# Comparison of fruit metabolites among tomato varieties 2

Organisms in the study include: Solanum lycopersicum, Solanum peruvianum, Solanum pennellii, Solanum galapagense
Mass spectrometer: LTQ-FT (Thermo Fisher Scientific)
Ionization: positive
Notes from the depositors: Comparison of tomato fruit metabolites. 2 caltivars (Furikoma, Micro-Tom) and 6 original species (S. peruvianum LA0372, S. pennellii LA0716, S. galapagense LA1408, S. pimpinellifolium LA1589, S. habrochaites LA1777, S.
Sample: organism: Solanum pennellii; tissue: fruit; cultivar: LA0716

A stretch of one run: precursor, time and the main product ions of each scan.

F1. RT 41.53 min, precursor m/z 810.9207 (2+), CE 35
> 666.0772 [24]
> 679.8428 [54]
> 680.5343 [43]
> 736.2750 [100]
> 736.9489 [85]
> 788.1295 [31]
> 1065.4290 [13]
> 1164.5017 [22]
> 1165.5173 [20]
> 1221.5046 [14]

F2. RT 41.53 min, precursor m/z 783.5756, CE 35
> 333.1758 [19]
> 457.9528 [23]
> 476.7899 [27]
> 498.5193 [21]
> 502.5009 [100]
> 503.3674 [56]
> 521.3996 [82]
> 558.7637 [57]
> 685.7589 [17]
> 765.9886 [19]

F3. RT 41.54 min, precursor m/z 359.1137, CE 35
> 344.1194 [100]
> 345.1852 [8]

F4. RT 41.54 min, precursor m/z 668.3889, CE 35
> 285.2072 [2]
> 299.1231 [88]
> 369.2079 [6]
> 383.2806 [2]
> 470.0189 [10]
> 470.9058 [100]
> 475.3972 [2]
> 506.0642 [6]
> 614.6900 [1]
> 631.6972 [2]

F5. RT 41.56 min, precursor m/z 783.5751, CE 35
> 372.0814 [14]
> 458.1722 [91]
> 489.2288 [18]
> 502.1596 [24]
> 503.2733 [100]
> 520.1761 [17]
> 521.2265 [64]
> 615.7388 [15]
> 702.2480 [21]
> 722.5263 [18]

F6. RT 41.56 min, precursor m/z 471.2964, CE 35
> 155.1408 [11]
> 196.9899 [31]
> 211.0750 [15]
> 281.0096 [16]
> 299.1732 [100]
> 369.2788 [75]
> 383.2447 [72]
> 390.2474 [5]
> 453.2123 [14]
> 462.0385 [9]

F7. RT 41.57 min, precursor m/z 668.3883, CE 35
> 285.1469 [2]
> 299.1741 [78]
> 369.0242 [4]
> 383.3202 [2]
> 469.9404 [5]
> 470.8704 [100]
> 475.2067 [3]
> 506.0011 [5]
> 615.0421 [2]
> 633.0113 [1]

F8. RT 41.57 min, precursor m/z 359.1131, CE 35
> 344.1237 [100]
> 345.1468 [8]

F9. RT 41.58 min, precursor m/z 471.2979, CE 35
> 197.0214 [27]
> 211.0099 [14]
> 215.1698 [7]
> 281.0108 [9]
> 299.1963 [100]
> 350.7458 [4]
> 369.2111 [56]
> 383.2308 [66]
> 435.4873 [4]
> 452.9641 [4]

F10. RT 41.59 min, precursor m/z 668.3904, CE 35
> 285.2247 [2]
> 299.1047 [81]
> 369.2429 [6]
> 470.0203 [14]
> 470.9767 [100]
> 475.2642 [2]
> 506.1115 [8]
> 527.2017 [1]

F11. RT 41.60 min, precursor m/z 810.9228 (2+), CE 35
> 666.0175 [28]
> 679.7772 [53]
> 680.4424 [41]
> 722.6218 [23]
> 736.3062 [100]
> 736.9682 [87]
> 788.0607 [25]
> 793.1394 [12]
> 1164.4889 [31]
> 1165.4943 [15]

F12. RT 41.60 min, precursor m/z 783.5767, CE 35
> 315.6781 [20]
> 318.9294 [13]
> 458.0082 [33]
> 502.3485 [100]
> 503.4243 [100]
> 520.3030 [16]
> 521.3383 [37]
> 598.1395 [29]
> 721.4692 [26]
> 729.8041 [28]

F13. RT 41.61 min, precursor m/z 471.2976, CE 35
> 155.1764 [7]
> 197.0821 [25]
> 211.0165 [13]
> 280.8619 [17]
> 299.2018 [100]
> 369.2410 [60]
> 383.2195 [60]
> 427.3058 [3]
> 453.3546 [18]
> 454.9707 [3]

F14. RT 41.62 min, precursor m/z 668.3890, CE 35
> 285.2227 [2]
> 299.2353 [84]
> 369.2998 [5]
> 383.3472 [1]
> 470.0446 [12]
> 470.8463 [100]
> 506.0076 [8]
> 614.5981 [1]

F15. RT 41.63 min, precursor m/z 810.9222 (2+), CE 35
> 666.0673 [9]
> 680.0380 [44]
> 722.5462 [14]
> 736.6107 [100]
> 788.6264 [9]
> 793.0172 [6]
> 1065.4111 [6]
> 1164.4927 [14]
> 1165.4963 [7]
> 1221.5625 [6]

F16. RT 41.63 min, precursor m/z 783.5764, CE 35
> 374.4620 [17]
> 379.0615 [16]
> 457.8327 [100]
> 502.2972 [60]
> 503.3993 [53]
> 520.5731 [87]
> 521.3762 [18]
> 560.2744 [26]
> 621.4219 [19]
> 764.9933 [24]

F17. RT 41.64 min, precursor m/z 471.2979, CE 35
> 155.0624 [14]
> 197.0612 [33]
> 211.0463 [13]
> 280.9461 [21]
> 299.1650 [100]
> 351.0446 [7]
> 369.1922 [87]
> 383.1627 [74]
> 453.2537 [21]
> 461.9373 [23]

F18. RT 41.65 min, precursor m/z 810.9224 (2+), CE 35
> 665.9924 [22]
> 679.7527 [61]
> 680.4627 [42]
> 722.3365 [14]
> 736.2950 [100]
> 736.9361 [98]
> 788.0276 [31]
> 1164.5305 [29]
> 1165.4834 [24]
> 1221.4900 [14]

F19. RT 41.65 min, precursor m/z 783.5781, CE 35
> 323.2772 [34]
> 458.3310 [25]
> 502.3633 [87]
> 503.2215 [75]
> 520.1309 [48]
> 521.2191 [100]
> 610.7885 [24]
> 630.9384 [33]
> 642.5173 [29]
> 765.2073 [60]

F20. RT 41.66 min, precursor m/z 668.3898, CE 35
> 285.2993 [3]
> 299.2422 [77]
> 369.2971 [5]
> 470.1222 [25]
> 470.8661 [100]
> 475.2475 [3]
> 506.0368 [6]
> 615.0860 [1]
> 650.3851 [1]

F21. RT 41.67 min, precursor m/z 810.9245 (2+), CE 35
> 666.0231 [23]
> 679.8937 [53]
> 680.4952 [39]
> 723.0549 [16]
> 736.2812 [100]
> 736.9824 [90]
> 788.0975 [34]
> 1065.5330 [17]
> 1164.4985 [36]
> 1165.4985 [18]

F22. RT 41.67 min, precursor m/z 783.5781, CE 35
> 473.1346 [16]
> 502.2249 [55]
> 503.3708 [81]
> 520.6296 [100]
> 521.4675 [21]
> 560.1703 [18]
> 600.6774 [31]
> 621.5201 [30]
> 642.5685 [44]
> 701.9134 [38]

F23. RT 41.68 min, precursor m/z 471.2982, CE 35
> 155.0431 [15]
> 197.0948 [30]
> 211.0351 [17]
> 281.0520 [8]
> 299.2007 [100]
> 327.2328 [10]
> 369.2503 [52]
> 383.1639 [93]
> 453.2857 [31]
> 462.1314 [19]

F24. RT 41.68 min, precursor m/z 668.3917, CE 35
> 285.1362 [9]
> 299.0963 [88]
> 369.1550 [4]
> 438.3173 [3]
> 470.2949 [41]
> 470.9514 [100]
> 475.2949 [6]
> 506.1024 [6]
> 632.4440 [4]
> 650.4946 [2]

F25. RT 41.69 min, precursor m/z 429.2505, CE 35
> 127.0077 [47]
> 165.1562 [50]
> 175.0267 [11]
> 196.9385 [81]
> 285.2039 [82]
> 341.0859 [100]
> 383.2362 [25]
> 401.4601 [15]
> 411.3943 [39]
> 412.8515 [16]

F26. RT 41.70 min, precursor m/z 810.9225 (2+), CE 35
> 666.0804 [18]
> 679.8192 [51]
> 680.4617 [46]
> 722.5225 [22]
> 736.2948 [100]
> 737.0579 [87]
> 788.0675 [29]
> 1065.4020 [12]
> 1164.4447 [28]
> 1165.5461 [16]

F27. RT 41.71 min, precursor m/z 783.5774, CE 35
> 502.5056 [89]
> 503.2895 [100]
> 520.5745 [34]
> 521.2432 [53]
> 532.3797 [63]
> 600.0256 [27]
> 621.3068 [26]
> 642.4659 [50]
> 695.4879 [23]
> 700.7995 [64]

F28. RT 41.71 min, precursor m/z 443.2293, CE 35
> 127.0573 [32]
> 196.9370 [100]
> 211.1429 [9]
> 252.8844 [7]
> 266.9678 [9]
> 299.0880 [60]
> 341.0561 [57]
> 355.2103 [23]
> 397.3253 [10]
> 427.1253 [6]

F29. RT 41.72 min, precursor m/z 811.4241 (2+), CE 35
> 666.3177 [16]
> 679.9538 [24]
> 680.5590 [47]
> 723.0178 [19]
> 736.7708 [100]
> 737.4824 [36]
> 788.3547 [14]
> 793.6596 [9]
> 1164.4948 [9]
> 1165.5481 [20]

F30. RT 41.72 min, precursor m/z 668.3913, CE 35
> 285.0750 [12]
> 299.1870 [63]
> 369.1938 [3]
> 469.9485 [8]
> 470.8418 [100]
> 475.2944 [4]
> 480.5615 [3]
> 506.1720 [5]
> 614.2632 [4]
> 650.0986 [5]

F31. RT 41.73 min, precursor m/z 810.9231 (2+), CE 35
> 666.0750 [13]
> 680.0721 [55]
> 722.3933 [9]
> 736.5701 [100]
> 737.3870 [9]
> 787.8412 [14]
> 788.5590 [10]
> 1065.4156 [9]
> 1164.5015 [19]
> 1165.5586 [11]

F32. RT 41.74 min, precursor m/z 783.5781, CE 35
> 450.8558 [44]
> 458.3011 [56]
> 485.1603 [31]
> 501.3156 [27]
> 502.1222 [38]
> 503.4384 [100]
> 520.2034 [28]
> 521.3113 [85]
> 559.2756 [63]
> 651.1177 [54]

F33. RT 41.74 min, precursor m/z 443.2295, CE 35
> 127.0256 [26]
> 131.0958 [4]
> 196.9143 [100]
> 211.1223 [7]
> 253.0652 [4]
> 267.0663 [19]
> 299.2148 [40]
> 322.8464 [7]
> 341.2115 [45]
> 355.1607 [20]

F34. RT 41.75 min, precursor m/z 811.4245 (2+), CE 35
> 666.2286 [14]
> 680.2192 [45]
> 680.9651 [19]
> 722.7285 [10]
> 736.4417 [22]
> 737.0546 [100]
> 788.5013 [29]
> 793.6675 [11]
> 1165.5500 [18]
> 1222.4829 [9]

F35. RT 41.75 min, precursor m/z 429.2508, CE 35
> 126.9796 [37]
> 269.2237 [21]
> 285.1546 [67]
> 319.0513 [21]
> 341.1406 [88]
> 378.8916 [17]
> 383.0752 [100]
> 385.3281 [13]
> 387.2168 [15]
> 411.2192 [90]

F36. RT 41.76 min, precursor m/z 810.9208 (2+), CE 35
> 665.9953 [17]
> 680.0452 [51]
> 722.5815 [14]
> 727.7011 [6]
> 736.5766 [100]
> 737.4481 [7]
> 788.1163 [25]
> 1065.4928 [7]
> 1164.5269 [18]
> 1165.5603 [9]

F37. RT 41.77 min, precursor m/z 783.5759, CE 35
> 338.2191 [19]
> 457.7743 [27]
> 502.1828 [29]
> 503.4889 [100]
> 520.6876 [56]
> 521.4255 [70]
> 553.0588 [49]
> 671.4124 [21]
> 764.7072 [31]
> 766.7352 [27]

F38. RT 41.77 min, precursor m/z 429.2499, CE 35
> 163.2087 [21]
> 165.1413 [26]
> 196.9566 [43]
> 285.1827 [79]
> 300.2097 [9]
> 341.1945 [100]
> 373.6543 [21]
> 383.1893 [51]
> 401.6553 [30]
> 410.7432 [9]

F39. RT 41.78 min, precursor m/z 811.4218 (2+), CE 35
> 666.2139 [9]
> 680.2279 [47]
> 681.1108 [17]
> 722.8812 [14]
> 736.9427 [100]
> 737.9096 [8]
> 788.4922 [20]
> 793.7536 [10]
> 1066.5272 [8]
> 1165.5098 [21]

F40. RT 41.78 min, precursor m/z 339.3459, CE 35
> 136.1773 [3]
> 150.1412 [3]
> 163.1964 [4]
> 226.2763 [3]
> 269.3015 [6]
> 283.3430 [3]
> 303.2333 [3]
> 304.2723 [80]
> 321.6989 [14]
> 322.3450 [100]

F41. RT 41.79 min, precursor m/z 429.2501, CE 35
> 165.1992 [11]
> 196.8150 [32]
> 265.2913 [18]
> 285.1842 [30]
> 322.9540 [13]
> 341.2905 [100]
> 358.8622 [14]
> 383.1945 [18]
> 406.9743 [14]
> 411.2185 [32]

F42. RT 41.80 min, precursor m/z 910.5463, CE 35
> 470.2979 [50]
> 471.6541 [37]
> 545.5519 [45]
> 573.4625 [44]
> 633.2629 [100]
> 681.4241 [73]
> 769.1938 [48]
> 820.0643 [55]
> 855.0646 [36]
> 880.8583 [60]

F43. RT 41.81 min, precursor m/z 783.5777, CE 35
> 373.3800 [9]
> 443.2527 [9]
> 457.7595 [34]
> 502.4308 [100]
> 503.3361 [37]
> 504.3458 [9]
> 520.3032 [42]
> 521.3969 [44]
> 709.3578 [16]
> 765.1914 [10]

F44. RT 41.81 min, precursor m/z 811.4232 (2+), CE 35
> 666.1799 [16]
> 680.2491 [52]
> 680.9960 [17]
> 722.9652 [17]
> 736.4470 [21]
> 737.0877 [100]
> 788.4794 [22]
> 793.7983 [12]
> 1164.5757 [9]
> 1165.5859 [17]

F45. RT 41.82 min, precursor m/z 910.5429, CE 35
> 330.1676 [31]
> 360.2671 [19]
> 506.5847 [30]
> 538.4857 [21]
> 560.5908 [18]
> 575.0336 [26]
> 645.9229 [18]
> 681.4924 [100]
> 699.2404 [27]
> 879.3227 [20]

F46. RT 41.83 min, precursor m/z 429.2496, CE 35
> 126.9538 [58]
> 196.9766 [51]
> 275.3186 [27]
> 280.1174 [24]
> 285.1846 [86]
> 323.1548 [26]
> 327.1344 [15]
> 341.3610 [100]
> 400.7897 [29]
> 411.2112 [57]

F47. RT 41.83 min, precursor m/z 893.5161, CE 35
> 436.7274 [33]
> 517.2170 [42]
> 532.1990 [52]
> 560.2775 [46]
> 619.7795 [42]
> 689.3300 [28]
> 735.8118 [39]
> 737.5292 [100]
> 857.5241 [57]
> 875.2515 [65]

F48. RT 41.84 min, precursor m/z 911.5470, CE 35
> 519.1936 [21]
> 576.4604 [20]
> 589.3769 [26]
> 615.5407 [23]
> 651.5504 [33]
> 681.3498 [100]
> 749.4036 [24]
> 822.8116 [30]
> 852.4291 [20]
> 893.5120 [25]

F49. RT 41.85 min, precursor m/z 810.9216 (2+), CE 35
> 666.0131 [14]
> 680.0286 [50]
> 722.3512 [10]
> 736.5321 [100]
> 737.4001 [12]
> 788.0601 [20]
> 793.2156 [7]
> 1065.3984 [8]
> 1164.4976 [19]
> 1165.5363 [10]

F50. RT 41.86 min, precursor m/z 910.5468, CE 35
> 436.4739 [36]
> 506.5648 [43]
> 573.1278 [62]
> 575.6172 [100]
> 606.4902 [50]
> 737.9870 [97]
> 749.3660 [45]
> 864.3297 [40]
> 874.1335 [64]
> 890.5364 [74]

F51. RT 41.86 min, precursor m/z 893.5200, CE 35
> 648.5919 [45]
> 681.6011 [52]
> 689.2750 [71]
> 713.8148 [100]
> 765.4489 [42]
> 779.4986 [64]
> 807.5515 [45]
> 818.9520 [97]
> 831.7620 [66]
> 853.4056 [53]

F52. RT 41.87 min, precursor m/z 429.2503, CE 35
> 165.0779 [22]
> 197.1920 [29]
> 285.1998 [100]
> 304.3119 [14]
> 311.0525 [12]
> 331.2212 [15]
> 341.1628 [63]
> 383.0887 [10]
> 411.3227 [46]
> 414.0448 [13]

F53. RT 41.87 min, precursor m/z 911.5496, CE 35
> 266.8193 [24]
> 472.3161 [32]
> 490.3598 [27]
> 577.4294 [38]
> 633.3589 [100]
> 673.2441 [36]
> 681.4996 [99]
> 682.5414 [32]
> 731.5433 [26]
> 875.7225 [24]

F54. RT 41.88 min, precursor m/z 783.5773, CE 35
> 481.4762 [26]
> 502.3923 [70]
> 503.3629 [68]
> 520.5013 [58]
> 521.2295 [100]
> 559.8145 [22]
> 584.3187 [26]
> 605.5357 [23]
> 742.3486 [29]
> 745.3844 [23]

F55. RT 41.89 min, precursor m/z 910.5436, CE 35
> 324.2709 [26]
> 506.6185 [70]
> 573.9091 [53]
> 575.4346 [32]
> 593.6666 [39]
> 633.2789 [100]
> 650.5364 [50]
> 653.3870 [51]
> 681.5157 [37]
> 892.2288 [38]

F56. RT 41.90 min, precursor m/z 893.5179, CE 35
> 415.6965 [22]
> 502.4387 [28]
> 508.6865 [23]
> 572.0050 [25]
> 670.5319 [17]
> 718.6113 [21]
> 731.4899 [22]
> 782.8236 [25]
> 803.7095 [100]
> 808.7422 [41]

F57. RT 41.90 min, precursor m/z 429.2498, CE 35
> 126.9703 [32]
> 153.0847 [16]
> 205.2495 [22]
> 253.1080 [19]
> 275.1537 [15]
> 284.9872 [53]
> 297.2455 [17]
> 341.0505 [100]
> 391.3396 [27]
> 411.2612 [24]

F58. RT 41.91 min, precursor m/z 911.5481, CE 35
> 322.3034 [15]
> 471.2533 [21]
> 493.2629 [17]
> 575.2690 [14]
> 633.4263 [100]
> 681.5787 [62]
> 723.3307 [25]
> 808.6943 [20]
> 853.1053 [18]
> 893.3646 [24]

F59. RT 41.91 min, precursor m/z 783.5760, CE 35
> 420.9307 [15]
> 502.3821 [100]
> 503.3739 [34]
> 520.2964 [73]
> 521.1775 [30]
> 576.4578 [7]
> 621.2247 [8]
> 631.2095 [9]
> 702.2590 [11]
> 765.4261 [10]

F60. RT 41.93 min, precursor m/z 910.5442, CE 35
> 381.1489 [75]
> 485.2756 [57]
> 506.3554 [100]
> 570.5425 [59]
> 574.4839 [55]
> 575.3744 [68]
> 592.2099 [71]
> 681.5323 [63]
> 828.8537 [76]
> 875.7900 [91]

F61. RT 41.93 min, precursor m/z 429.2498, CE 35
> 197.0357 [35]
> 285.2265 [68]
> 315.3313 [22]
> 320.9223 [13]
> 341.1239 [100]
> 369.2531 [74]
> 391.4396 [22]
> 401.4546 [41]
> 411.3488 [24]
> 418.0285 [36]

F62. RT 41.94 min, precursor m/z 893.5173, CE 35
> 402.1599 [47]
> 429.4800 [33]
> 592.2792 [32]
> 595.4008 [61]
> 613.4510 [100]
> 637.3501 [33]
> 746.1375 [50]
> 787.3013 [37]
> 830.5452 [26]
> 846.6459 [31]

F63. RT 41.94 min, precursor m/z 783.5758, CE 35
> 340.0010 [26]
> 457.6591 [20]
> 502.2545 [73]
> 503.3541 [100]
> 520.4766 [42]
> 521.5317 [49]
> 554.3057 [23]
> 599.6697 [16]
> 642.3491 [20]
> 652.2874 [27]

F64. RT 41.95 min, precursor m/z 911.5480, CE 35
> 519.5057 [23]
> 576.9612 [62]
> 593.2184 [43]
> 626.5089 [40]
> 633.4006 [67]
> 681.3498 [100]
> 764.4967 [30]
> 852.4821 [24]
> 853.5258 [47]
> 893.4869 [31]

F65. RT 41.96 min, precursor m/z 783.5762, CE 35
> 434.9531 [24]
> 502.3415 [100]
> 503.4236 [79]
> 520.1035 [57]
> 521.5580 [65]
> 623.0486 [32]
> 642.3091 [51]
> 701.5524 [43]
> 748.0743 [55]
> 765.3598 [28]

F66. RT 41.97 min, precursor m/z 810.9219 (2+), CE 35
> 666.0056 [28]
> 680.0286 [100]
> 680.8748 [18]
> 722.6800 [34]
> 736.2951 [98]
> 737.0554 [81]
> 788.0938 [37]
> 793.1401 [12]
> 1164.4717 [31]
> 1165.4204 [16]

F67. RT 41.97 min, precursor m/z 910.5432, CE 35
> 323.2256 [100]
> 406.2216 [37]
> 560.4973 [51]
> 575.6756 [68]
> 633.3059 [34]
> 643.3173 [58]
> 729.3532 [40]
> 798.4957 [35]
> 808.3483 [45]
> 852.3584 [74]

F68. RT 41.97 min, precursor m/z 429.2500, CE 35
> 165.1286 [33]
> 177.1080 [36]
> 215.0415 [20]
> 275.1621 [31]
> 309.3024 [34]
> 335.2870 [26]
> 341.1167 [100]
> 383.3824 [34]
> 406.9293 [39]
> 414.1508 [26]

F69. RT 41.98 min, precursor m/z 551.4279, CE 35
> 185.1598 [16]
> 324.2987 [55]
> 331.3114 [15]
> 359.3135 [19]
> 397.3411 [16]
> 411.2625 [22]
> 429.3083 [26]
> 494.8631 [26]
> 495.5833 [15]
> 533.3217 [100]

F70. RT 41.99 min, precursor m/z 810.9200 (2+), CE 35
> 666.0397 [11]
> 680.0626 [52]
> 722.5964 [11]
> 736.5576 [100]
> 737.3966 [10]
> 788.1201 [20]
> 793.1449 [8]
> 1065.4421 [7]
> 1164.4978 [18]
> 1165.5449 [9]

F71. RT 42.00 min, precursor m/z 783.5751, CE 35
> 502.2645 [79]
> 503.2858 [100]
> 520.3602 [85]
> 521.2628 [34]
> 554.4664 [18]
> 556.2276 [22]
> 633.4966 [16]
> 701.8999 [67]
> 707.5861 [34]
> 765.6461 [39]

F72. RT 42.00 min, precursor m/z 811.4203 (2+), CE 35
> 666.1586 [9]
> 680.2419 [42]
> 680.9514 [13]
> 722.7586 [10]
> 736.9308 [100]
> 788.3556 [13]
> 793.6374 [7]
> 1164.6150 [10]
> 1165.5442 [13]
> 1222.5409 [7]

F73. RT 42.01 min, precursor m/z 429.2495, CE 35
> 165.1202 [83]
> 196.8733 [22]
> 285.1367 [51]
> 303.3184 [21]
> 341.0270 [72]
> 344.3746 [27]
> 383.2802 [100]
> 385.1646 [36]
> 405.8183 [39]
> 411.3852 [70]

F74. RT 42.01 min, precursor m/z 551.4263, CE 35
> 209.2479 [13]
> 211.2520 [15]
> 303.2288 [14]
> 324.2736 [44]
> 345.4042 [15]
> 399.4124 [14]
> 429.3994 [23]
> 477.3851 [14]
> 495.3289 [52]
> 533.3618 [100]

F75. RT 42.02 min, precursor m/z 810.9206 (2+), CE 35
> 665.9691 [13]
> 679.7557 [23]
> 680.5020 [29]
> 722.4122 [11]
> 736.5389 [100]
> 737.3823 [12]
> 787.8763 [9]
> 1164.5287 [15]
> 1165.5215 [8]
> 1221.5378 [8]

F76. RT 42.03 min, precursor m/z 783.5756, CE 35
> 376.9410 [18]
> 493.5317 [20]
> 502.3898 [100]
> 503.4160 [44]
> 520.4365 [76]
> 521.3370 [73]
> 550.1969 [20]
> 571.2855 [38]
> 572.2531 [15]
> 605.1722 [16]

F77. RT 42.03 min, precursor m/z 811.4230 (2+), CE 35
> 666.5206 [11]
> 679.7559 [10]
> 680.4578 [41]
> 722.7314 [11]
> 736.4201 [11]
> 737.0422 [100]
> 788.5596 [18]
> 1164.5198 [7]
> 1165.5334 [16]
> 1222.4822 [8]

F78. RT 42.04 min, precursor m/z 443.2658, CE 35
> 127.1390 [33]
> 131.1272 [5]
> 196.9290 [79]
> 215.2018 [9]
> 266.8914 [10]
> 285.1611 [61]
> 299.2749 [9]
> 336.7960 [13]
> 341.2476 [12]
> 355.1157 [100]

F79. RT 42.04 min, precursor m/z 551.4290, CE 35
> 211.1862 [18]
> 223.1451 [24]
> 265.1872 [21]
> 324.2745 [52]
> 359.1823 [19]
> 397.3773 [20]
> 411.3898 [28]
> 429.4166 [37]
> 495.1497 [40]
> 533.3932 [100]

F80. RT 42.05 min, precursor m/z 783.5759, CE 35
> 442.9290 [13]
> 502.4540 [79]
> 503.4850 [100]
> 520.5310 [46]
> 521.3928 [58]
> 559.2200 [23]
> 598.4149 [14]
> 600.5131 [16]
> 702.0815 [30]
> 764.9011 [30]

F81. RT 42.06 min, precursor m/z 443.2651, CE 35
> 127.1131 [40]
> 131.0323 [5]
> 197.0137 [94]
> 215.0313 [5]
> 266.9983 [13]
> 285.1131 [61]
> 299.0889 [14]
> 337.1076 [9]
> 341.2640 [12]
> 355.2231 [100]

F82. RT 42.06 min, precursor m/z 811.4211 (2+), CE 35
> 666.3183 [13]
> 680.2647 [39]
> 681.0054 [14]
> 722.8338 [8]
> 736.9418 [100]
> 788.5446 [17]
> 793.6664 [8]
> 1164.5436 [6]
> 1165.5662 [15]
> 1222.6272 [6]

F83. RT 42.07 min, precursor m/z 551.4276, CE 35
> 209.0916 [18]
> 265.2601 [15]
> 324.3297 [37]
> 345.2796 [17]
> 347.3663 [15]
> 359.3583 [18]
> 411.3333 [24]
> 429.3729 [29]
> 495.2830 [34]
> 533.3625 [100]

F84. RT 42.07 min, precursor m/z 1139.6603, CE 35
> 914.4652 [1]
> 1010.6372 [4]
> 1053.5542 [3]
> 1081.5339 [100]
> 1082.5557 [3]
> 1111.6259 [3]
> 1121.5671 [39]
> 1122.6858 [1]

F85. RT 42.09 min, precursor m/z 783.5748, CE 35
> 319.2987 [43]
> 425.9772 [45]
> 502.3478 [34]
> 503.5865 [100]
> 520.3245 [46]
> 521.4666 [75]
> 571.3708 [20]
> 600.5440 [53]
> 697.3896 [25]
> 765.4619 [57]

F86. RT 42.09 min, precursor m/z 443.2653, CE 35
> 127.1454 [36]
> 131.0078 [6]
> 196.9872 [100]
> 215.0520 [10]
> 267.0501 [11]
> 285.1078 [67]
> 299.1022 [15]
> 336.8972 [11]
> 341.0972 [13]
> 355.2068 [97]

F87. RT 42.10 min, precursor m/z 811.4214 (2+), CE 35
> 666.2198 [14]
> 680.2171 [46]
> 680.8862 [19]
> 723.0142 [12]
> 736.8167 [100]
> 737.6204 [24]
> 788.5374 [25]
> 793.9811 [11]
> 1066.5393 [8]
> 1165.5277 [19]

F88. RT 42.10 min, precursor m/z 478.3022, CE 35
> 335.0450 [3]
> 337.4012 [4]
> 369.3713 [3]
> 396.8575 [8]
> 410.8018 [6]
> 411.4480 [3]
> 442.9274 [100]
> 459.4439 [8]
> 460.3976 [4]
> 461.3028 [8]

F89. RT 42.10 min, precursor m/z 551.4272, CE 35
> 197.1552 [18]
> 211.2378 [17]
> 324.2513 [46]
> 345.3924 [24]
> 359.1999 [18]
> 397.4117 [14]
> 411.3121 [26]
> 429.3029 [29]
> 495.4236 [28]
> 533.3978 [100]

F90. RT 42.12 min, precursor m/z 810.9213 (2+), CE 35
> 666.0169 [11]
> 679.8154 [23]
> 680.4579 [24]
> 736.5954 [100]
> 737.4512 [9]
> 788.0270 [14]
> 793.3647 [7]
> 1065.4104 [8]
> 1164.4670 [15]
> 1165.4692 [8]

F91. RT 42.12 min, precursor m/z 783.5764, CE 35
> 468.3262 [14]
> 502.3767 [100]
> 503.4053 [68]
> 520.1923 [19]
> 521.4123 [52]
> 549.4351 [32]
> 559.3671 [46]
> 633.7504 [17]
> 651.8094 [21]
> 729.8351 [18]

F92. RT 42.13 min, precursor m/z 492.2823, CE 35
> 196.9224 [2]
> 267.0122 [2]
> 281.0416 [3]
> 354.7173 [2]
> 368.6720 [29]
> 442.8985 [4]
> 456.2747 [17]
> 456.9463 [100]

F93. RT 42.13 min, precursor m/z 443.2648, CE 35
> 127.1021 [36]
> 131.1131 [9]
> 196.9776 [94]
> 215.0610 [9]
> 285.1826 [51]
> 299.0142 [14]
> 336.8740 [14]
> 341.1620 [8]
> 355.0998 [100]
> 425.1762 [8]

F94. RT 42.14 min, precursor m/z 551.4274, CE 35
> 175.1551 [20]
> 211.2108 [15]
> 241.2412 [15]
> 324.3065 [32]
> 345.3119 [23]
> 429.3672 [49]
> 451.2204 [16]
> 453.3323 [15]
> 495.2595 [35]
> 533.3798 [100]

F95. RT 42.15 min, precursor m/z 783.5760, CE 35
> 499.0905 [15]
> 502.2327 [60]
> 503.5358 [100]
> 520.2798 [39]
> 521.3329 [44]
> 543.7906 [24]
> 558.9754 [29]
> 598.2260 [15]
> 642.4023 [13]
> 765.0751 [32]

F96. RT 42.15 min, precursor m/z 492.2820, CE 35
> 211.0274 [2]
> 267.0578 [1]
> 281.1336 [4]
> 285.2035 [1]
> 354.6636 [1]
> 368.6759 [24]
> 442.9314 [2]
> 456.1013 [8]
> 456.8698 [100]

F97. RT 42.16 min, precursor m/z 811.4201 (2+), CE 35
> 666.2325 [12]
> 680.2314 [48]
> 681.0098 [14]
> 723.0418 [15]
> 736.4481 [17]
> 737.0518 [100]
> 788.5123 [21]
> 793.4991 [10]
> 1164.5824 [8]
> 1165.5084 [16]

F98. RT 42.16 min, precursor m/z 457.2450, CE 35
> 196.9700 [62]
> 260.9898 [27]
> 267.0336 [28]
> 281.0059 [19]
> 320.9284 [15]
> 330.7798 [24]
> 335.8745 [32]
> 367.9165 [17]
> 376.8976 [100]
> 448.6972 [45]

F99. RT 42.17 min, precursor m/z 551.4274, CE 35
> 209.1493 [17]
> 265.2093 [19]
> 267.2471 [18]
> 324.3753 [39]
> 345.2847 [17]
> 397.2144 [19]
> 429.3958 [35]
> 494.9010 [20]
> 495.5942 [21]
> 533.4311 [100]

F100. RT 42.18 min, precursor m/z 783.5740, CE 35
> 291.3448 [25]
> 502.3452 [100]
> 503.4349 [67]
> 520.3405 [84]
> 521.3245 [90]
> 559.4153 [41]
> 653.1210 [24]
> 667.1134 [29]
> 752.4132 [29]
> 767.3572 [22]
